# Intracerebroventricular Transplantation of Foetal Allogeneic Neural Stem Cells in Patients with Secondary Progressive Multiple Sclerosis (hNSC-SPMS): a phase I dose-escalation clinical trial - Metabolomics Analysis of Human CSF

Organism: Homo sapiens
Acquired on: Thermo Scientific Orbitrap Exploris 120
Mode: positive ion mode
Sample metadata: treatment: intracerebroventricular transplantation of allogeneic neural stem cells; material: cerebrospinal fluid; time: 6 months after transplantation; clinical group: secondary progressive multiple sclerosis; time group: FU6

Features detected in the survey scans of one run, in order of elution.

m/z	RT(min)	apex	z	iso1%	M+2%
578.364	2.55	9.6e4	2	56	-
575.886	2.55	6.6e4	2	67	-
399.214	2.55	4.4e4	-	-	-
113.071	2.56	6.1e5	-	-	-
83.061	2.56	6.1e5	-	-	-
124.087	2.56	6.1e5	-	-	-
419.277	2.56	2.9e5	1	25	-
101.071	2.56	1.5e5	-	-	-
404.236	2.56	1.4e5	-	-	-
688.162	2.56	1.0e5	1	70	59
105.043	2.56	5.6e4	-	-	-
438.197	2.56	5.4e4	-	-	-
373.295	2.56	4.8e4	-	-	-
313.274	2.56	4.6e4	-	-	-
523.183	2.56	4.5e4	-	-	-
635.130	2.56	4.3e4	-	-	-
414.322	2.56	4.3e4	-	-	-
375.251	2.56	2.4e5	-	-	-
503.356	2.56	2.0e5	1	27	-
363.251	2.56	1.7e5	-	-	-
556.351	2.56	1.5e5	-	-	-
693.118	2.56	1.1e5	1	65	44
498.400	2.56	1.0e5	-	-	-
553.873	2.56	9.7e4	-	-	-
539.048	2.56	1.9e5	-	-	-
637.109	2.56	1.8e5	1	49	31
459.330	2.57	2.5e5	-	-	-
632.154	2.57	1.0e5	-	-	-
706.173	2.57	6.4e4	-	-	-
415.303	2.58	4.2e5	-	-	-
177.040	2.58	4.0e5	-	-	-
634.876	2.58	3.1e5	-	-	-
783.571	2.58	2.4e5	-	-	-
324.074	2.58	1.7e5	-	-	-
443.241	2.58	1.6e5	-	-	-
284.331	2.58	1.4e5	-	-	-
249.058	2.58	1.1e5	-	-	-
241.074	2.58	7.9e5	-	-	-
484.151	2.58	6.4e5	-	-	-
566.889	2.58	5.4e5	-	-	-
150.044	2.58	4.5e5	-	-	-
543.072	2.58	4.0e5	-	-	-
73.047	2.58	3.9e5	-	-	-
300.061	2.58	3.5e5	-	-	-
809.587	2.58	3.4e5	-	-	-
191.071	2.58	3.3e5	-	-	-
270.978	2.58	2.8e5	-	-	-
147.064	2.58	2.8e5	-	-	-
301.059	2.58	2.6e5	-	-	-
621.089	2.58	2.4e5	-	-	-
174.040	2.58	2.4e5	-	-	-
597.126	2.58	2.2e5	-	-	-
545.069	2.58	2.1e5	-	-	-
512.325	2.58	2.1e5	-	-	-
338.109	2.58	2.1e5	-	-	-
499.904	2.58	1.7e5	-	-	-
121.403	2.58	1.6e5	-	-	-
147.066	2.58	1.6e5	-	-	-
228.956	2.58	1.5e5	-	-	-
469.084	2.58	1.3e5	-	-	-
250.056	2.58	1.3e5	-	-	-
323.077	2.58	1.2e5	-	-	-
327.251	2.59	6.2e5	-	-	-
713.107	2.59	4.5e5	1	61	39
508.189	2.59	4.0e5	1	43	-
264.090	2.59	3.4e5	-	-	-
282.051	2.59	3.2e5	-	-	-
207.033	2.59	2.5e5	-	-	-
80.037	2.59	2.2e5	-	-	-
225.043	2.59	2.0e5	-	-	-
242.074	2.59	2.0e5	-	-	-
838.839	2.59	1.9e5	-	-	-
505.152	2.59	1.7e5	-	-	-
341.266	2.59	1.3e5	-	-	-
207.030	2.59	1.2e5	-	-	-
834.599	2.59	2.1e5	-	-	-
767.136	2.59	1.4e5	-	-	-
301.076	2.59	8.9e4	-	-	-
498.901	2.60	8.0e5	-	-	-
110.020	2.60	7.3e5	-	-	-
931.205	2.60	5.5e5	1	83	67
437.194	2.60	5.3e5	1	36	-
632.153	2.60	2.9e5	-	-	-
917.153	2.60	2.9e5	1	72	96
140.068	2.60	2.7e5	-	-	-
770.851	2.60	2.4e5	-	-	-
118.086	2.60	2.4e5	-	-	-
89.507	2.60	1.8e5	-	-	-
220.116	2.60	1.7e5	-	-	-
303.253	2.61	4.5e5	-	-	-
87.092	2.61	3.5e5	-	-	-
285.242	2.61	3.5e5	-	-	-
101.071	2.61	2.2e5	-	-	-
311.126	2.61	2.0e5	-	-	-
69.045	2.61	1.4e5	-	-	-
873.160	2.61	8.1e4	-	-	-
184.986	2.61	7.0e4	-	-	-
112.018	2.61	7.0e4	-	-	-
427.221	2.61	6.4e4	-	-	-
114.066	2.61	6.3e4	-	-	-
379.114	2.61	5.7e4	-	-	-
270.279	2.61	6.4e5	-	-	-
561.111	2.61	4.0e5	1	38	27
102.128	2.61	3.0e5	-	-	-
283.224	2.61	1.8e5	-	-	-
926.250	2.61	9.3e4	-	-	-
556.156	2.61	9.1e4	-	-	-
927.250	2.61	8.9e4	1	64	-
298.347	2.61	7.4e4	-	-	-
764.179	2.61	6.4e4	-	-	-
67.042	2.61	5.5e4	-	-	-
730.246	2.61	4.0e4	-	-	-
446.285	2.61	2.5e5	-	-	-
649.450	2.61	1.8e5	-	-	-
688.521	2.61	6.6e4	-	-	-
100.112	2.61	6.6e4	-	-	-
403.233	2.62	7.0e5	-	-	-
103.956	2.62	5.1e5	-	-	-
545.080	2.62	3.1e5	1	36	31
540.124	2.62	1.2e5	1	53	25
727.144	2.62	6.0e4	1	59	-
110.522	2.62	5.5e4	-	-	-
712.166	2.62	4.9e4	-	-	-
679.419	2.62	4.9e5	1	40	-
87.092	2.62	2.8e5	-	-	-
424.272	2.62	1.9e5	-	-	-
521.118	2.62	1.7e5	1	32	-
447.101	2.62	1.4e5	-	-	-
674.463	2.62	1.3e5	-	-	-
421.794	2.62	8.0e4	-	-	-
165.113	2.62	6.0e4	-	-	-
645.093	2.62	4.7e4	-	-	-
557.157	2.62	4.5e4	-	-	-
711.128	2.63	5.3e5	1	49	39
613.148	2.63	4.6e5	1	46	32
657.112	2.63	2.3e5	1	46	-
651.104	2.63	1.8e5	-	-	-
644.495	2.63	1.3e5	1	30	-
706.173	2.63	1.2e5	-	-	-
572.151	2.63	8.9e4	-	-	-
650.454	2.63	7.6e4	-	-	-
706.210	2.63	7.4e4	-	-	-
653.102	2.63	7.2e4	-	-	-
723.144	2.63	6.2e4	-	-	-
629.099	2.63	5.8e4	-	-	-
395.277	2.63	5.6e4	-	-	-
232.170	2.63	5.0e4	-	-	-
355.070	2.63	7.1e5	-	-	-
783.167	2.63	3.5e5	1	67	57
105.954	2.63	2.7e5	-	-	-
373.081	2.63	1.8e5	-	-	-
778.212	2.63	9.9e4	1	70	58
402.259	2.63	9.5e4	-	-	-
781.529	2.63	9.3e4	-	-	-
538.182	2.63	6.0e4	-	-	-
123.964	2.64	6.9e5	-	-	-
561.398	2.64	6.2e5	1	36	-
147.984	2.64	5.3e5	-	-	-
600.469	2.64	2.3e5	1	38	-
423.308	2.64	2.0e5	1	29	-
649.125	2.64	8.3e4	1	54	-
577.106	2.64	5.6e4	-	-	-
556.442	2.64	3.6e5	1	37	-
605.424	2.64	3.2e5	1	36	-
713.107	2.64	2.8e5	-	-	-
554.176	2.64	2.1e5	1	44	34
632.154	2.64	1.7e5	-	-	-
638.110	2.64	1.4e5	-	-	-
639.107	2.64	1.0e5	1	40	-
737.503	2.64	8.3e4	-	-	-
593.158	2.64	8.2e4	1	48	-
776.233	2.64	7.4e4	-	-	-
523.098	2.64	6.5e4	-	-	-
611.169	2.64	4.8e4	-	-	-
732.548	2.64	4.6e4	-	-	-
110.020	2.65	5.5e5	-	-	-
727.275	2.65	4.8e5	1	33	-
700.314	2.65	4.6e5	1	37	-
682.364	2.65	1.9e5	1	37	-
795.263	2.65	1.3e5	1	34	-
710.395	2.65	1.0e5	-	-	-
863.250	2.65	9.1e4	-	-	-
656.227	2.65	6.0e4	-	-	-
519.378	2.65	5.9e4	-	-	-
931.237	2.65	4.5e4	-	-	-
514.422	2.65	4.1e4	-	-	-
693.476	2.65	1.2e5	-	-	-
113.071	2.65	5.1e5	-	-	-
124.087	2.65	4.8e5	-	-	-
83.060	2.65	2.3e5	-	-	-
745.154	2.65	8.7e4	1	75	55
145.979	2.66	2.0e5	-	-	-
147.977	2.66	8.9e4	-	-	-
512.416	2.66	7.3e5	1	24	-
468.390	2.66	6.6e5	1	25	5
103.956	2.66	5.3e5	-	-	-
651.104	2.66	3.9e5	1	48	45
657.112	2.66	3.2e5	1	42	27
658.206	2.66	1.9e5	1	47	37
615.145	2.66	1.6e5	1	35	-
